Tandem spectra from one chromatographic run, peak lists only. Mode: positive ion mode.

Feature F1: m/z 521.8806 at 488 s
high (above 30% of base peak) at m/z 115.1117, 117.0935, 173.1544, 214.1539, 298.3466.
mid (5-30%) at m/z 174.1569, 115.0766, 81.0336, 231.1949, 513.8683, 243.1781, 371.2390, 359.7639, 116.1172, 232.2009, 269.1055, 289.2330, 138.0554, 162.9133, 189.1507, 389.2521, 124.0887, 387.2772, 125.1425, 307.2488, 487.4644, 134.0393.

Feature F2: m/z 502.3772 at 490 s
high (above 30% of base peak) at m/z 173.1554, 117.0910, 115.1123, 175.1336, 291.2208, 233.1737, 500.3974, 97.1038, 116.1143.
mid (5-30%) at m/z 102.1000, 309.2212, 175.1741, 234.1749, 284.8271, 101.0951, 157.1247, 159.1381, 99.0781, 117.1152, 448.3969, 118.0936, 231.1918, 388.8402, 131.1068, 350.2676, 425.2899, 502.3817, 248.9432.

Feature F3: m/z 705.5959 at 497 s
high (above 30% of base peak) at m/z 184.0729, 705.5870.
mid (5-30%) at m/z 186.0765, 175.1343, 389.2440, 367.2510, 215.1788, 224.1690, 343.2249, 467.3451, 661.8242, 703.8511, 308.3038, 309.2311, 353.2399, 472.7290, 703.5596, 325.1907, 392.2437, 490.6615, 702.4570, 696.4318, 702.7368, 674.3994, 364.8050, 544.6942, 549.4686, 563.3778.

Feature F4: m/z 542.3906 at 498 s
high (above 30% of base peak) at m/z 115.1108, 173.1527, 540.5329, 81.0294, 175.1324, 269.7104, 371.2423, 243.1777, 284.2886, 231.1954, 233.1721.
mid (5-30%) at m/z 523.5312, 429.2881, 504.5179, 272.2609, 522.5241, 214.1576, 291.2258, 117.0905, 232.2010, 424.3332, 289.1384, 191.1669, 266.2855, 307.2445, 485.3434, 277.0266, 309.2280.

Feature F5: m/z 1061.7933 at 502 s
high (above 30% of base peak) at m/z 173.1540, 231.1962, 115.1117.
mid (5-30%) at m/z 289.2381, 1061.7892, 249.2073, 117.0921, 233.1781, 232.2020, 192.1709, 614.8514, 173.1325, 160.1477, 175.1326, 273.2355, 174.1585, 191.1633, 99.0665, 369.3397, 231.2652, 249.1798, 365.2902, 307.2542, 563.4990, 309.2327, 347.2788, 465.3521, 290.2310.

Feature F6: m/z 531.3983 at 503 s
high (above 30% of base peak) at m/z 117.0913, 175.1311, 173.1566, 291.2180, 195.1500.
mid (5-30%) at m/z 118.0831, 115.1119, 184.8921, 101.0986, 257.2444, 529.4014, 176.1362, 99.0784, 334.2104, 465.3449, 233.1405, 234.1821, 344.7668, 233.1734, 289.2376, 307.2047, 368.2763, 231.1985, 398.7525, 350.2387, 102.1003.

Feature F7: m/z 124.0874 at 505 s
high (above 30% of base peak) at m/z 124.0881.
mid (5-30%) at m/z 124.0323, 124.0528, 123.9673, 123.1327, 124.1647.

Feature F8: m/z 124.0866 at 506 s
high (above 30% of base peak) at m/z 124.0879.
mid (5-30%) at m/z 123.0924, 124.0362, 124.1159.

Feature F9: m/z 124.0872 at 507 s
high (above 30% of base peak) at m/z 124.0875.
mid (5-30%) at m/z 123.0951, 124.0359.
low (below 5%) at m/z 124.1158.

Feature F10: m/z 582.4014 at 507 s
high (above 30% of base peak) at m/z 582.4045.
mid (5-30%) at m/z 115.1112, 173.1559, 117.0930, 81.0294, 350.2720, 217.1972, 282.2870, 579.9257, 388.2914, 359.7613, 115.1539, 566.5631, 233.1835, 382.8442, 487.3270.
low (below 5%) at m/z 222.9045, 272.1959, 491.9612, 299.3046, 359.2666, 413.1766, 571.4443, 415.2599, 504.3218, 580.4580.

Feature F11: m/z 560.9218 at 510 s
high (above 30% of base peak) at m/z 117.0906, 173.1546, 175.1320, 115.1118, 99.0786, 465.3469.
mid (5-30%) at m/z 233.1755, 291.2209, 118.0916, 119.1087, 115.0770, 135.1047, 157.1274, 176.1299, 480.4213, 407.2950, 409.3196, 231.2164, 254.1773, 128.8593, 425.2984, 292.2322, 255.1625, 175.1586, 231.1618, 541.3965, 199.0920, 349.2531.

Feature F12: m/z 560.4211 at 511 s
high (above 30% of base peak) at m/z 117.0918, 173.1520, 175.1318, 233.1758.
mid (5-30%) at m/z 116.1131, 101.0984, 560.4193, 115.1126, 291.2228, 231.1899, 249.1822, 425.3193, 176.1285, 395.2479, 216.1503, 558.4332, 99.1079, 174.1571, 407.3031, 368.2601, 446.8256, 173.1764, 350.2603, 431.2452, 115.0768, 191.1695, 548.3501, 463.8398.

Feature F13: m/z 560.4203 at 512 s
high (above 30% of base peak) at m/z 117.0906, 173.1549, 115.1122, 233.1734, 557.4352, 558.4383, 174.1556, 175.1379, 349.2587.
mid (5-30%) at m/z 99.0841, 231.1940, 292.2148, 133.0867, 135.1093, 115.0784, 176.1402, 247.1430, 234.1756, 427.3170, 558.8975, 408.3285, 350.3012, 98.9592, 115.1345, 278.8229, 101.0983, 118.0914, 120.0974.

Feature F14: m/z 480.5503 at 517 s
high (above 30% of base peak) at m/z 480.5524.
mid (5-30%) at m/z 298.3163, 117.0895, 228.2611, 156.0856, 283.1762, 256.2929, 199.0217, 478.5415, 461.4199.

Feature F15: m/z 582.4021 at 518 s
high (above 30% of base peak) at m/z 582.4056.
mid (5-30%) at m/z 185.1573, 117.0723, 201.0412, 448.3174, 173.1528, 579.8853, 115.0727, 216.9212, 561.3772, 285.2107, 289.2473, 297.2270, 117.0895, 579.4888, 233.2192, 275.1410, 429.3246, 205.0794, 311.2209, 343.2296, 436.4055, 250.2051, 346.8029, 272.1990, 328.3020, 390.2557, 571.4249.

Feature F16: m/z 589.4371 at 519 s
high (above 30% of base peak) at m/z 173.1535, 175.1328, 117.0923.
mid (5-30%) at m/z 365.2929, 465.3336, 99.0762, 87.0484, 118.0927, 115.0726, 158.1224, 294.9412, 302.1464, 587.5436, 101.0964, 115.1156, 176.1403, 140.0706, 174.1583, 495.8419, 532.0258, 81.0284, 309.1618, 349.2665, 587.3248, 89.0591, 234.1719, 289.2336, 371.2394.

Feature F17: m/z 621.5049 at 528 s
high (above 30% of base peak) at m/z 621.5111.
mid (5-30%) at m/z 619.5396, 117.0901, 618.4099, 600.4562, 228.1286, 368.2676, 175.1298, 400.3357, 498.8038, 291.0381, 135.0952, 561.3671, 332.2610, 527.6935, 173.1479, 211.0945, 441.3697, 588.4488, 619.3710, 282.2852, 515.3147, 233.1672, 290.9259, 442.3115, 606.5667, 573.3538, 618.4891.

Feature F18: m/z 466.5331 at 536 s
high (above 30% of base peak) at m/z 466.5357.
mid (5-30%) at m/z 284.8171, 377.2724, 464.3845, 423.2922, 282.3254, 230.9829, 242.2894.

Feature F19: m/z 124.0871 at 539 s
high (above 30% of base peak) at m/z 124.0872.
mid (5-30%) at m/z 123.0905, 123.9936.

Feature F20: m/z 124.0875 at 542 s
high (above 30% of base peak) at m/z 124.0876.
mid (5-30%) at m/z 83.0613.

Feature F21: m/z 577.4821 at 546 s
high (above 30% of base peak) at m/z 577.4817.
mid (5-30%) at m/z 175.1353, 173.1477, 117.0914, 265.1445, 387.2431, 408.2072, 337.1060, 350.8115, 389.2640, 101.0962, 291.2144, 489.8152, 289.2331, 381.9707, 473.2794, 505.3449, 561.3853, 459.3806, 575.3624, 282.2782, 283.2091, 575.5248, 412.6816, 438.5037, 503.3100, 569.4924, 173.1136.

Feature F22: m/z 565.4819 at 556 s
high (above 30% of base peak) at m/z 565.4834, 563.4663, 562.4859.
mid (5-30%) at m/z 264.2675, 310.3070, 563.3754, 296.2208, 548.5369, 562.8766, 550.5518, 562.4231, 563.6234, 141.1612, 242.2856, 252.2496, 282.3113, 292.2991, 255.1201, 562.3192, 563.5240, 348.3573, 265.2706, 563.4295, 482.8581, 367.2699, 549.5438, 327.3272, 351.8189.

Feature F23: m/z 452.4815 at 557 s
high (above 30% of base peak) at m/z 452.4789.
mid (5-30%) at m/z 284.8117, 383.1799, 243.1315, 101.0576, 268.2586, 216.9194, 393.3113, 450.9698, 229.2322, 288.8488.

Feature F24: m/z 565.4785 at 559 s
high (above 30% of base peak) at m/z 565.4775, 548.5523.
mid (5-30%) at m/z 190.9015, 264.2672, 280.2698, 563.4694, 167.9173, 498.9837, 563.3761, 310.3205, 361.0215, 178.1032, 184.8907, 307.2303, 355.2629, 236.9980, 356.9615, 396.7993, 549.5252, 292.1077, 562.4019, 293.0615, 530.5264, 397.9147, 560.5294, 252.2648, 296.2612, 494.1466.

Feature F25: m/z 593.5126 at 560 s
high (above 30% of base peak) at m/z 593.5099, 591.4913.
mid (5-30%) at m/z 336.3490, 253.1865, 305.2062, 591.4493, 272.1979, 426.3159, 117.0888, 590.7681, 262.2578, 264.2757, 311.3149, 117.0222, 355.3424, 591.0876, 310.3091, 544.3823, 371.2304, 477.6601, 347.3098, 543.2863, 284.8162, 420.7544, 365.1660, 309.2763.

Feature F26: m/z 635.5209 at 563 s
high (above 30% of base peak) at m/z 635.5212.
mid (5-30%) at m/z 307.2556, 91.0546, 611.0172, 234.2323, 240.1300, 521.4392, 398.7904, 633.5228, 321.2310, 366.2899, 609.7380, 351.2515, 356.3232, 281.2417, 591.5676, 291.2175.
low (below 5%) at m/z 632.9539, 564.4986, 585.6876, 115.0744, 530.7528, 173.1580, 628.7623, 633.4473, 80.9529, 487.3366.

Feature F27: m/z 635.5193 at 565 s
high (above 30% of base peak) at m/z 635.5189.
mid (5-30%) at m/z 633.5602, 349.9091, 435.2940, 87.0448, 310.1598, 301.1495, 320.7885, 262.8727, 81.0264, 526.2387, 265.1378, 340.2980, 341.2943, 488.3262, 494.1348, 115.1086, 339.2921, 469.3706, 570.1288, 565.1470, 632.5081.
low (below 5%) at m/z 313.2432, 399.3274, 306.8264, 633.4399.

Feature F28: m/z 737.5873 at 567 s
high (above 30% of base peak) at m/z 737.5899.
mid (5-30%) at m/z 309.2847, 695.7066, 735.4962, 734.5042, 694.9819, 297.2672, 695.2287, 735.6017, 735.8109, 736.0037, 695.9745, 575.3666, 230.2566, 289.0940, 282.2512, 285.2299, 331.2047, 666.7772, 735.1682, 654.8748, 101.0961, 281.2350, 733.9862, 201.1049, 571.3087, 695.5858, 731.6034.

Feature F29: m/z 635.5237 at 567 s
high (above 30% of base peak) at m/z 635.5229.
mid (5-30%) at m/z 608.7450, 538.3452, 285.8424, 313.2749, 632.4630, 633.4299, 226.9535, 632.5566, 595.0067, 157.1194, 115.1107, 632.8837, 193.1456, 283.2690, 437.2281, 175.1342, 132.1003, 577.4728, 421.3350, 569.8245, 620.5895, 95.0093, 618.5869, 197.1180, 402.7571, 633.1994, 633.4750.

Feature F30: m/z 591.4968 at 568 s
high (above 30% of base peak) at m/z 591.4926.
mid (5-30%) at m/z 589.4760, 310.3036, 200.9586, 424.9465, 115.1107, 159.1403, 173.1763, 437.1532, 437.2115, 371.2384, 173.1213, 334.2452, 407.1654, 589.4075, 137.1372, 175.1316, 269.2589, 333.1793, 422.3003, 256.8184, 309.2625, 354.3411, 410.7577, 504.3331, 574.9988, 287.7682, 589.5591.

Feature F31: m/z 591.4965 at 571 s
high (above 30% of base peak) at m/z 591.4948.
mid (5-30%) at m/z 323.2686, 589.7380, 75.0392, 310.3097, 216.0941, 206.1409, 208.8892, 349.2612, 571.5323, 589.2690, 209.1109, 329.1891, 320.3142, 345.3273, 169.1950, 191.1387, 308.3177, 326.3084, 534.0243, 534.4892, 242.9184, 270.3154, 366.1717, 589.4189, 282.2578, 589.3821.
low (below 5%) at m/z 339.2994.

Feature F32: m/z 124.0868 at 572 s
high (above 30% of base peak) at m/z 124.0853.
mid (5-30%) at m/z 107.0584, 105.0670.

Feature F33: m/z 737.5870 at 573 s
high (above 30% of base peak) at m/z 737.5870.
mid (5-30%) at m/z 115.1092, 173.1533, 175.1345, 117.0896, 231.1912, 695.4859, 159.1378, 331.2554, 524.3900, 701.5123, 568.8978, 736.0107, 282.2478, 295.2585, 363.1901, 474.3626, 474.6663.
low (below 5%) at m/z 292.2992, 371.2422, 735.4003, 85.1008, 135.1019, 293.2465, 115.0765, 232.2098, 283.2088, 349.3766.

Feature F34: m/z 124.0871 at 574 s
high (above 30% of base peak) at m/z 124.0875.
mid (5-30%) at m/z 123.0923, 123.1100, 124.1396.

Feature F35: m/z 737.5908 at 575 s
high (above 30% of base peak) at m/z 737.5861, 175.1329.
mid (5-30%) at m/z 695.4839, 173.1562, 116.1128, 115.0737, 429.2736, 232.2007, 97.0741, 117.0926, 698.4774, 735.5520, 233.1736, 258.1445, 712.1170, 78.0639, 135.1019, 488.3217, 77.0589, 666.5148, 735.9674, 378.2507, 103.0113, 285.8188, 735.5923, 736.0755, 366.1983, 615.4966.

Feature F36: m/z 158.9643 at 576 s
high (above 30% of base peak) at m/z 90.9771.
low (below 5%) at m/z 141.1020.

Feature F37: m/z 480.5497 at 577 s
high (above 30% of base peak) at m/z 480.5485.
mid (5-30%) at m/z 175.1184, 82.9444, 112.9967, 478.5486, 217.0407, 397.3122, 478.4920, 473.8986, 462.4370.

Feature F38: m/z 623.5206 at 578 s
high (above 30% of base peak) at m/z 623.5198.
mid (5-30%) at m/z 621.5370, 619.5529, 614.5417, 606.5063, 244.1677, 536.0649.
low (below 5%) at m/z 216.9263, 288.1094, 620.5260, 263.2505, 333.1646, 367.2814, 620.4405, 281.0579, 372.9669, 307.2660, 460.4862, 507.2890, 455.4489, 609.6099, 615.6925, 621.4131, 591.5238, 350.7887, 619.3887, 457.3688.

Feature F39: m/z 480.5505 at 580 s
high (above 30% of base peak) at m/z 480.5479.
mid (5-30%) at m/z 212.1339, 216.9233, 478.5015, 181.0364, 318.7621, 438.7951, 372.6747, 207.0597, 175.0367, 257.3037, 441.3016.
low (below 5%) at m/z 309.2274, 366.7472.

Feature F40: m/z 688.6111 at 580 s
high (above 30% of base peak) at m/z 281.2472, 688.6077, 685.4324, 686.4395, 686.0129, 686.5067, 544.3686, 282.2527.
mid (5-30%) at m/z 233.1769, 293.6967, 101.0948, 612.4031, 267.2278, 686.5884, 117.0912, 391.2660, 447.3003, 525.8776, 255.1542, 283.2630, 666.7769, 640.9263, 686.8077, 204.1813, 448.9695, 157.1205, 686.1584, 109.0997.

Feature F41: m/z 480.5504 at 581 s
high (above 30% of base peak) at m/z 480.5494.
mid (5-30%) at m/z 218.9224, 306.2405, 414.3373, 432.9867, 256.2920, 278.1043, 436.8158, 413.3528, 478.5050, 410.2734, 324.9859, 413.7457.
low (below 5%) at m/z 465.3923.

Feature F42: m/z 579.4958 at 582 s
high (above 30% of base peak) at m/z 579.4940.
mid (5-30%) at m/z 164.9284, 153.1039, 494.5729, 282.3079, 293.2123, 142.9365, 285.2736, 577.5515, 306.2753, 221.1113, 576.5071, 165.8596, 533.5502, 563.5902, 295.3098, 577.5066, 505.3397, 537.5182, 577.4606, 165.9212, 324.3256, 410.8585, 541.4036, 573.0519, 283.3260, 414.8523, 430.7726.

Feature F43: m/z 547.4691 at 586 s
high (above 30% of base peak) at m/z 547.4689, 298.3448, 299.3609.
mid (5-30%) at m/z 296.3274, 89.0569, 226.9534, 284.2922, 382.9399, 312.9999, 545.3679, 375.2086, 384.0513, 523.4098, 527.4863, 544.8379, 365.1243, 216.9292, 381.1843.

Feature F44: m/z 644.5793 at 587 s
high (above 30% of base peak) at m/z 644.5833, 283.2583, 309.2776, 475.2781, 554.3806, 281.2497.
mid (5-30%) at m/z 467.2328, 627.5475, 215.1612, 639.8059, 164.9186, 295.2614, 234.2260, 269.2462, 115.0743, 447.2916, 291.2173, 459.3885, 479.9872, 145.0850, 159.1327, 310.3069, 407.1129, 249.2254, 268.2336, 280.9544, 282.2510, 409.7773.

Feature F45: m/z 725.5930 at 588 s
high (above 30% of base peak) at m/z 725.5879.
mid (5-30%) at m/z 724.0455, 214.1429, 709.4833, 226.9594, 723.9741, 115.0743, 679.4402, 174.1630, 285.2702, 415.9481, 573.3951, 634.6381, 400.2310, 603.4399, 722.6415, 723.5394, 164.9018, 203.1637, 231.1639, 564.3758, 606.5307, 723.4919, 340.8160, 270.2563, 590.5070, 269.2489, 284.2687.

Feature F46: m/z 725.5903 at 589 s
high (above 30% of base peak) at m/z 725.5858.
mid (5-30%) at m/z 723.5294, 173.1588, 724.0295, 284.2620, 190.1130, 81.0299, 722.6331, 115.1107, 269.2606, 285.2744, 489.0435, 722.0357, 390.7579, 722.5532, 592.5073, 250.1600, 469.3574, 555.3751, 594.3896.
low (below 5%) at m/z 255.2346, 426.3448, 227.2054, 283.2623, 498.9181, 723.8455, 613.8802, 665.5586.

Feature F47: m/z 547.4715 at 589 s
high (above 30% of base peak) at m/z 547.4709, 298.3459, 296.3308.
mid (5-30%) at m/z 82.9467, 173.1537, 191.0202, 299.3292, 270.3251, 296.8209, 314.8841, 479.1063, 256.0179, 545.8796, 501.4746, 232.9112, 365.9886, 189.0272, 498.9092, 487.4330, 274.0212, 295.9843, 297.9954, 300.0272, 417.2976, 534.4199.

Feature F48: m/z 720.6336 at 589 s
high (above 30% of base peak) at m/z 283.2607, 255.2293, 720.6307, 173.1534.
mid (5-30%) at m/z 269.2463, 284.2657, 717.1689, 291.2139, 115.1146, 591.5188, 481.3669, 269.2203, 190.8991, 310.9527, 316.8449, 445.2792, 211.2473, 603.4976, 349.1829, 473.9851, 487.3275, 531.3490, 256.2391, 302.7688, 496.3060, 602.4179, 603.4496, 660.6065.

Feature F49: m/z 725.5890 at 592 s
high (above 30% of base peak) at m/z 725.5870.
mid (5-30%) at m/z 721.6283, 723.5734, 710.4808, 709.7458, 701.7282, 667.4465.
low (below 5%) at m/z 76.0743, 569.4344, 723.7448, 496.8429, 698.5034, 422.2345, 455.3127, 602.9459, 723.5261, 602.4227, 420.8811, 573.9150, 656.9553, 722.6547, 724.0335, 255.2213, 660.5980, 721.6632, 99.0818, 593.5159, 173.1405.

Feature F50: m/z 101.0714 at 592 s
high (above 30% of base peak) at m/z 101.0709.
mid (5-30%) at m/z 101.0960.

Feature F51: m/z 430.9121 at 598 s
high (above 30% of base peak) at m/z 226.9523, 158.9640, 227.9534.
mid (5-30%) at m/z 226.9893, 311.3074, 227.9745, 90.9802, 386.3651, 177.9840, 294.9266, 429.2369, 296.0082, 386.8546, 319.9933, 362.9430, 412.9681.
low (below 5%) at m/z 229.1427.

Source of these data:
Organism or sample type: Homo sapiens
Mass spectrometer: maXis
Study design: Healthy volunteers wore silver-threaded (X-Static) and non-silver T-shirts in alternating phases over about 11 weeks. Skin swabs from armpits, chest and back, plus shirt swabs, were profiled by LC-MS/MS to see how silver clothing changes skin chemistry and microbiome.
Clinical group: healthy
Time: Week 7
Method: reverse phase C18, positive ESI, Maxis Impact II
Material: skin swab, chest
Title: Lululemon clothes study
Tags: clothes, beauty
